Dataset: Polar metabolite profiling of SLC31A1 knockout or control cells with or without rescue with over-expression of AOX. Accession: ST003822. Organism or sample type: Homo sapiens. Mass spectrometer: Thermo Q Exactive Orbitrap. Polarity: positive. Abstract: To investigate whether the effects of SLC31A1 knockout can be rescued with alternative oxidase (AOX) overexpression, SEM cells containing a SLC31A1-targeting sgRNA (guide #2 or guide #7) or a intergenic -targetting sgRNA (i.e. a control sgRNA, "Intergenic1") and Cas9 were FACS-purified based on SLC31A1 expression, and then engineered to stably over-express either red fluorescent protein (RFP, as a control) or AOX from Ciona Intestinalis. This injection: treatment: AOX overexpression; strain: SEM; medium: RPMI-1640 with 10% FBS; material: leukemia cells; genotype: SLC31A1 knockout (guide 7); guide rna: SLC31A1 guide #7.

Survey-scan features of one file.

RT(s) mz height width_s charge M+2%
322 133.108 2.5e4 13 - -
324 203.055 4.8e4 46 - -
324 431.035 3.4e4 24 - -
324 159.157 2.4e4 36 - -
324 132.061 2.3e4 16 - -
324 142.123 2.2e4 30 - -
324 315.174 2.2e4 15 - -
325 182.067 7.6e4 24 - -
325 315.118 4.9e4 31 - -
325 361.123 4.7e4 37 - -
327 158.045 1.0e5 22 - -
327 288.107 5.7e4 49 - -
327 209.044 3.7e4 31 - -
327 164.067 3.5e4 61 - -
327 296.097 2.5e4 15 - -
327 263.070 2.4e4 10 - -
327 200.092 2.2e4 10 - -
328 157.049 4.0e4 48 - -
328 681.476 3.2e4 58 - -
328 154.086 2.4e4 37 - -
330 818.925 2.8e4 28 - -
330 362.079 2.6e4 34 - -
331 206.066 4.9e4 67 - -
331 152.057 2.2e4 10 - -
331 158.190 2.2e4 12 - -
333 217.118 6.2e4 25 - -
333 112.051 3.8e4 19 - -
333 294.116 3.0e4 39 - -
333 377.165 2.9e4 70 - -
333 447.346 2.5e4 22 - -
334 228.232 4.3e4 273 - -
334 313.175 3.4e4 36 - -
334 227.055 3.1e4 22 - -
334 192.131 3.0e4 24 - -
334 452.928 2.7e4 21 - -
334 436.931 2.7e4 13 - -
334 234.134 2.1e4 13 - -
336 130.086 8.6e4 24 - -
336 118.081 5.4e4 10 - -
336 159.121 4.5e4 45 - -
336 678.010 4.1e4 16 - -
336 189.051 3.0e4 16 - -
336 149.117 2.5e4 33 - -
336 664.454 2.5e4 42 - -
336 240.087 2.4e4 12 - -
337 106.086 1.1e5 21 - -
337 289.072 8.9e4 31 - -
337 477.949 8.5e4 18 - -
337 131.081 7.3e4 59 - -
337 417.019 4.5e4 27 - -
337 80.049 3.9e4 79 - -
337 214.032 2.3e4 10 - -
337 185.045 2.2e4 16 - -
338 162.076 2.0e5 34 - -
338 130.061 1.1e5 62 - -
338 560.043 8.7e4 33 - -
338 127.073 7.7e4 18 - -
338 182.190 5.3e4 47 - -
338 205.090 4.9e4 30 - -
338 119.083 4.7e4 15 - -
338 90.547 4.1e4 58 - -
338 277.091 3.9e4 37 - -
338 259.081 2.9e4 28 - -
338 270.315 2.8e4 31 - -
340 173.056 4.4e4 39 - -
340 567.061 4.0e4 39 - -
340 265.081 3.8e4 31 - -
340 159.113 3.7e4 55 - -
340 147.055 3.7e4 61 - -
340 846.896 3.3e4 16 - -
340 162.009 3.2e4 13 - -
340 536.166 3.1e4 13 - -
340 396.198 2.6e4 59 - -
340 168.090 2.3e4 12 - -
340 193.002 2.3e4 9 - -
341 118.082 1.0e5 19 - -
341 133.099 5.3e4 19 - -
341 144.175 2.6e4 43 - -
341 131.107 2.4e4 7 - -
343 306.098 2.0e5 19 - -
343 176.139 1.5e5 24 - -
343 87.100 1.2e5 45 - -
343 305.102 5.0e4 13 - -
343 115.050 3.2e4 106 - -
343 277.200 3.1e4 65 - -
343 243.050 2.1e4 16 - -
344 289.091 1.2e5 22 - -
344 118.121 3.8e4 34 - -
344 288.088 3.5e4 19 - -
344 118.092 3.3e4 7 - -
344 157.170 2.7e4 62 - -
344 132.142 2.7e4 13 - -
344 125.107 2.2e4 12 - -
346 195.088 4.5e4 236 - -
346 691.989 3.9e4 52 - -
346 178.071 3.1e4 12 - -
346 247.088 2.6e4 12 - -
347 197.092 7.6e4 21 - -
347 102.051 3.5e4 12 - -
347 178.035 3.2e4 149 - -
